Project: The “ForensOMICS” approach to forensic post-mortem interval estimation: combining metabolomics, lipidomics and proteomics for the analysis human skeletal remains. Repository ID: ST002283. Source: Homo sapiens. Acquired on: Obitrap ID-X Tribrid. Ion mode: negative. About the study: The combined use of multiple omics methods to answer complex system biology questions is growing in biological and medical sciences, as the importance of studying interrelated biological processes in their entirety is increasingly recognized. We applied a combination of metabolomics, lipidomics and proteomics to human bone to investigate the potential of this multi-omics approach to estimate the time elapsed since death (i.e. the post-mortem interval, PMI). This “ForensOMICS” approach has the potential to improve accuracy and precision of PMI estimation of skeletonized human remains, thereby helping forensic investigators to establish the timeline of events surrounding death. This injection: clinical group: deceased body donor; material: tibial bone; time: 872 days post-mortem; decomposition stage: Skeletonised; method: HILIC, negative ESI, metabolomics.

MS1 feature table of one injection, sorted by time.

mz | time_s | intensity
369.336 | 168 | 7.5e4
410.361 | 168 | 4.9e4
637.486 | 168 | 1.4e5
438.365 | 168 | 6.9e4
504.366 | 168 | 6.0e4
440.282 | 169 | 1.4e5
525.298 | 169 | 1.4e5
469.388 | 169 | 1.2e5
533.290 | 169 | 9.1e4
906.709 | 169 | 8.8e4
422.288 | 169 | 8.1e4
701.592 | 169 | 6.9e4
674.467 | 169 | 5.8e4
762.548 | 169 | 5.0e4
435.346 | 170 | 3.4e5
421.330 | 170 | 3.1e5
467.310 | 170 | 2.1e5
594.393 | 170 | 1.8e5
477.321 | 170 | 1.8e5
393.336 | 170 | 1.7e5
631.417 | 170 | 1.3e5
510.386 | 170 | 1.2e5
837.393 | 170 | 1.1e5
404.290 | 170 | 8.2e4
604.428 | 170 | 7.7e4
456.376 | 170 | 7.7e4
1018.827 | 170 | 7.0e4
680.513 | 170 | 6.4e4
589.514 | 170 | 5.9e4
514.417 | 170 | 4.9e4
657.433 | 171 | 3.2e5
769.407 | 171 | 2.2e5
621.507 | 171 | 1.3e5
695.404 | 171 | 9.2e4
638.500 | 171 | 8.6e4
849.643 | 171 | 8.2e4
442.164 | 171 | 6.2e4
476.156 | 171 | 6.2e4
442.352 | 171 | 1.8e5
461.310 | 171 | 9.8e4
485.383 | 171 | 8.1e4
384.933 | 172 | 3.4e5
405.302 | 172 | 2.3e5
745.446 | 172 | 1.3e5
385.189 | 172 | 1.2e5
452.344 | 172 | 1.1e5
475.155 | 172 | 1.0e5
558.414 | 172 | 1.0e5
423.286 | 172 | 9.9e4
424.305 | 172 | 9.1e4
474.156 | 172 | 7.5e4
1188.961 | 172 | 7.3e4
685.461 | 172 | 7.1e4
499.362 | 172 | 6.9e4
514.891 | 172 | 6.4e4
452.921 | 172 | 2.9e5
691.534 | 172 | 2.8e5
636.445 | 172 | 2.6e5
796.426 | 172 | 2.2e5
863.409 | 172 | 2.0e5
397.305 | 172 | 2.0e5
520.909 | 172 | 1.8e5
591.389 | 172 | 1.5e5
761.543 | 172 | 1.4e5
621.435 | 172 | 1.3e5
620.410 | 172 | 1.2e5
503.340 | 172 | 1.2e5
624.509 | 172 | 1.1e5
632.486 | 172 | 9.1e4
931.396 | 172 | 9.0e4
440.341 | 172 | 8.6e4
463.325 | 172 | 7.5e4
744.463 | 172 | 7.4e4
493.406 | 172 | 7.1e4
563.393 | 172 | 6.6e4
618.438 | 172 | 6.2e4
391.206 | 172 | 6.0e4
471.156 | 172 | 5.4e4
763.572 | 173 | 1.5e5
383.351 | 173 | 7.9e4
789.405 | 173 | 1.5e5
579.545 | 173 | 1.3e5
495.366 | 173 | 1.0e5
535.472 | 173 | 9.8e4
918.701 | 173 | 8.1e4
690.491 | 173 | 7.5e4
689.427 | 173 | 7.1e4
433.331 | 173 | 5.8e4
469.127 | 173 | 5.5e4
429.357 | 174 | 3.4e5
727.607 | 174 | 3.2e5
417.222 | 174 | 2.9e5
455.347 | 174 | 2.4e5
479.192 | 174 | 2.1e5
414.320 | 174 | 2.0e5
485.209 | 174 | 1.8e5
685.560 | 174 | 1.8e5
469.379 | 174 | 1.6e5
379.224 | 174 | 1.6e5
547.180 | 174 | 1.5e5
411.232 | 174 | 1.5e5
391.320 | 174 | 1.4e5
730.541 | 174 | 1.4e5
495.294 | 174 | 1.4e5
877.766 | 174 | 1.3e5
758.500 | 174 | 1.3e5
615.166 | 174 | 1.3e5
437.337 | 174 | 1.2e5
359.261 | 174 | 1.0e5
637.500 | 174 | 1.0e5
963.684 | 174 | 9.8e4
621.184 | 174 | 7.9e4
456.251 | 174 | 7.2e4
553.409 | 174 | 6.7e4
378.916 | 175 | 2.2e5
491.317 | 175 | 7.5e4
402.143 | 175 | 5.2e4
895.697 | 175 | 2.6e5
721.419 | 175 | 1.7e5
510.332 | 175 | 1.1e5
647.450 | 176 | 3.2e5
588.461 | 176 | 1.7e5
479.318 | 176 | 1.6e5
446.904 | 176 | 1.5e5
357.278 | 176 | 3.3e5
605.477 | 176 | 2.9e5
606.544 | 176 | 2.4e5
563.554 | 176 | 2.4e5
371.298 | 176 | 2.3e5
561.487 | 176 | 2.2e5
683.448 | 176 | 1.5e5
715.441 | 176 | 1.4e5
471.367 | 176 | 1.3e5
851.416 | 176 | 1.0e5
725.418 | 176 | 9.7e4
695.470 | 176 | 9.6e4
765.586 | 176 | 9.2e4
553.197 | 176 | 9.2e4
542.439 | 176 | 7.9e4
893.675 | 176 | 7.1e4
563.448 | 176 | 5.6e4
509.328 | 177 | 3.1e5
584.430 | 177 | 1.8e5
626.497 | 177 | 1.5e5
634.503 | 177 | 1.5e5
901.674 | 177 | 1.5e5
675.405 | 177 | 1.3e5
837.393 | 177 | 7.8e4
656.509 | 177 | 4.9e4
555.441 | 177 | 2.9e5
523.435 | 177 | 2.0e5
641.438 | 177 | 1.9e5
653.498 | 177 | 1.7e5
660.487 | 177 | 1.6e5
513.413 | 177 | 1.3e5
605.403 | 177 | 1.3e5
395.227 | 177 | 1.1e5
622.471 | 177 | 1.0e5
723.518 | 177 | 1.0e5
665.428 | 177 | 9.9e4
646.503 | 177 | 9.3e4
672.517 | 177 | 6.0e4
441.357 | 178 | 3.0e5
494.293 | 178 | 2.9e5
1179.895 | 178 | 2.9e5
577.445 | 178 | 2.8e5
506.420 | 178 | 2.8e5
586.488 | 178 | 2.7e5
421.330 | 178 | 2.5e5
1181.908 | 178 | 2.4e5
455.248 | 178 | 2.3e5
921.705 | 178 | 1.8e5
446.326 | 178 | 1.7e5
400.320 | 178 | 1.6e5
646.425 | 178 | 1.6e5
379.177 | 178 | 1.4e5
397.330 | 178 | 1.3e5
714.475 | 178 | 1.2e5
607.548 | 178 | 1.1e5
429.177 | 178 | 1.0e5
439.378 | 178 | 9.9e4
927.688 | 178 | 9.6e4
466.388 | 178 | 9.4e4
740.544 | 178 | 9.2e4
851.658 | 178 | 8.9e4
1129.880 | 178 | 7.8e4
419.352 | 178 | 7.8e4
468.180 | 178 | 7.7e4
424.378 | 178 | 7.5e4
497.411 | 178 | 7.2e4
1105.881 | 179 | 3.3e5
590.279 | 179 | 3.1e5
1175.928 | 179 | 2.8e5
479.372 | 179 | 2.8e5
1155.893 | 179 | 2.4e5
692.542 | 179 | 2.3e5
581.461 | 179 | 2.1e5
869.682 | 179 | 2.1e5
728.610 | 179 | 2.0e5
397.088 | 179 | 1.9e5
706.560 | 179 | 1.7e5
1174.933 | 179 | 1.7e5
569.267 | 179 | 1.6e5
1173.909 | 179 | 1.5e5
578.482 | 179 | 1.4e5
677.497 | 179 | 1.3e5
1139.901 | 179 | 1.2e5
536.431 | 179 | 1.1e5
1199.922 | 179 | 1.1e5
1197.909 | 179 | 1.1e5
520.406 | 179 | 1.0e5
517.388 | 179 | 9.7e4
531.439 | 179 | 7.7e4
580.427 | 179 | 7.6e4
620.559 | 179 | 6.9e4
716.506 | 179 | 6.7e4
417.335 | 179 | 6.3e4
655.157 | 179 | 2.4e5
545.419 | 179 | 2.0e5
1153.878 | 179 | 1.9e5
898.721 | 179 | 1.7e5
353.268 | 179 | 1.6e5
467.335 | 179 | 1.3e5
676.512 | 179 | 1.2e5
643.525 | 179 | 9.9e4
523.399 | 179 | 8.9e4
701.455 | 179 | 8.8e4
805.619 | 179 | 8.0e4
505.387 | 179 | 7.9e4
525.375 | 179 | 7.2e4
494.419 | 179 | 6.9e4
409.367 | 180 | 3.2e5
659.485 | 180 | 2.8e5
613.445 | 180 | 2.1e5
907.719 | 180 | 1.1e5
554.448 | 180 | 2.4e5
537.378 | 180 | 2.2e5
407.351 | 180 | 1.6e5
450.394 | 180 | 1.6e5
878.677 | 180 | 1.5e5
414.299 | 180 | 6.0e4
561.661 | 181 | 1.5e5
688.513 | 181 | 1.2e5
416.281 | 181 | 1.1e5
663.417 | 181 | 1.1e5
683.419 | 181 | 8.8e4
1059.841 | 181 | 5.9e4
360.266 | 181 | 5.6e4
702.536 | 181 | 4.6e4
875.659 | 181 | 4.5e4
520.435 | 181 | 2.8e5
897.717 | 181 | 2.8e5
400.146 | 181 | 1.5e5
751.570 | 181 | 1.2e5
548.466 | 181 | 1.1e5
561.451 | 181 | 1.0e5
428.336 | 181 | 9.9e4
764.573 | 181 | 9.8e4
638.500 | 181 | 8.3e4
508.363 | 181 | 7.3e4
660.399 | 181 | 7.2e4
704.544 | 181 | 6.9e4
565.601 | 181 | 6.6e4
415.320 | 181 | 6.4e4
469.389 | 181 | 5.9e4
558.415 | 182 | 2.0e5
574.481 | 182 | 1.3e5
480.440 | 182 | 1.2e5
879.680 | 182 | 8.8e4
1145.913 | 182 | 7.9e4
492.313 | 182 | 7.5e4
562.451 | 182 | 6.7e4
806.622 | 182 | 5.8e4
509.419 | 182 | 5.8e4
707.562 | 182 | 5.3e4
753.624 | 182 | 4.8e4
374.281 | 183 | 2.0e5
595.549 | 183 | 1.9e5
587.413 | 183 | 1.5e5
644.462 | 183 | 9.9e4
621.500 | 183 | 7.4e4
588.407 | 183 | 6.5e4
575.406 | 183 | 3.1e5
407.188 | 183 | 2.3e5
411.268 | 183 | 1.3e5
483.327 | 183 | 1.0e5
684.489 | 183 | 1.0e5
439.282 | 183 | 9.4e4
551.502 | 183 | 9.4e4
569.263 | 183 | 9.1e4
899.727 | 183 | 9.1e4
596.562 | 183 | 7.6e4
391.260 | 183 | 7.3e4
406.250 | 183 | 7.1e4
433.269 | 183 | 7.0e4
441.323 | 183 | 6.9e4
396.257 | 183 | 5.4e4
591.404 | 184 | 3.0e5
591.417 | 184 | 2.5e5
508.348 | 184 | 2.4e5
650.423 | 184 | 2.3e5
649.419 | 184 | 2.2e5
750.495 | 184 | 2.1e5
451.352 | 184 | 2.1e5
643.432 | 184 | 1.2e5
670.451 | 184 | 9.5e4
685.395 | 184 | 8.7e4
468.342 | 184 | 7.2e4
431.191 | 184 | 6.6e4
616.441 | 184 | 6.2e4
776.511 | 184 | 3.2e5
689.432 | 184 | 2.0e5
623.404 | 184 | 9.5e4
733.391 | 184 | 8.4e4
438.287 | 184 | 7.0e4
452.337 | 184 | 6.3e4
557.397 | 184 | 6.0e4
618.439 | 184 | 6.0e4
1156.901 | 184 | 5.1e4
481.388 | 185 | 3.0e5
725.428 | 185 | 1.5e5
711.412 | 185 | 1.4e5
648.369 | 185 | 1.3e5
1134.911 | 185 | 1.1e5
600.438 | 185 | 1.0e5
703.440 | 185 | 9.7e4
615.436 | 185 | 6.5e4
441.279 | 185 | 6.4e4
671.388 | 185 | 5.6e4
704.475 | 185 | 5.6e4
534.282 | 185 | 5.5e4
469.128 | 185 | 4.6e4
395.264 | 186 | 1.2e5
495.367 | 186 | 9.8e4
578.514 | 186 | 5.8e4
466.359 | 186 | 5.0e4
554.380 | 186 | 2.0e5
920.716 | 186 | 1.4e5
731.473 | 186 | 9.6e4
633.340 | 186 | 9.2e4
665.370 | 186 | 8.8e4
686.498 | 186 | 8.0e4
655.418 | 186 | 7.9e4
559.305 | 186 | 6.5e4
803.530 | 186 | 5.8e4
688.548 | 186 | 5.3e4
722.423 | 186 | 5.0e4
694.451 | 186 | 4.8e4
645.448 | 187 | 3.0e5
676.439 | 187 | 2.6e5
481.329 | 187 | 2.4e5
578.383 | 187 | 1.4e5
369.157 | 187 | 1.2e5
509.350 | 187 | 9.8e4
977.595 | 187 | 8.8e4
443.373 | 187 | 8.1e4
388.297 | 187 | 6.4e4
883.169 | 187 | 5.5e4
536.197 | 187 | 5.3e4
455.372 | 187 | 2.5e5
672.466 | 187 | 2.4e5
617.437 | 187 | 9.1e4
482.391 | 187 | 8.0e4
969.568 | 187 | 7.0e4
676.391 | 187 | 6.3e4
626.426 | 187 | 6.2e4
675.482 | 187 | 5.1e4
584.431 | 188 | 2.6e5
464.313 | 188 | 1.7e5
967.566 | 188 | 1.3e5
994.585 | 188 | 9.1e4
527.315 | 188 | 7.9e4
452.372 | 188 | 7.8e4
507.459 | 188 | 7.4e4
555.385 | 188 | 7.3e4
881.170 | 188 | 6.6e4
649.370 | 188 | 5.4e4
395.188 | 188 | 3.2e5
534.451 | 188 | 1.1e5
627.537 | 188 | 8.9e4
606.321 | 188 | 8.0e4
620.406 | 188 | 7.9e4
882.171 | 188 | 7.3e4
426.357 | 188 | 4.9e4
691.386 | 189 | 1.5e5
574.481 | 189 | 6.1e4
435.346 | 189 | 2.7e5
506.456 | 189 | 1.3e5
398.326 | 189 | 1.2e5
369.299 | 189 | 9.6e4
685.498 | 189 | 8.8e4
507.331 | 189 | 6.1e4
354.290 | 189 | 4.5e4
623.507 | 190 | 2.0e5
479.355 | 190 | 9.0e4
712.414 | 190 | 4.4e4
705.456 | 190 | 2.0e5
628.486 | 190 | 1.0e5
653.473 | 190 | 9.7e4
732.478 | 190 | 5.8e4
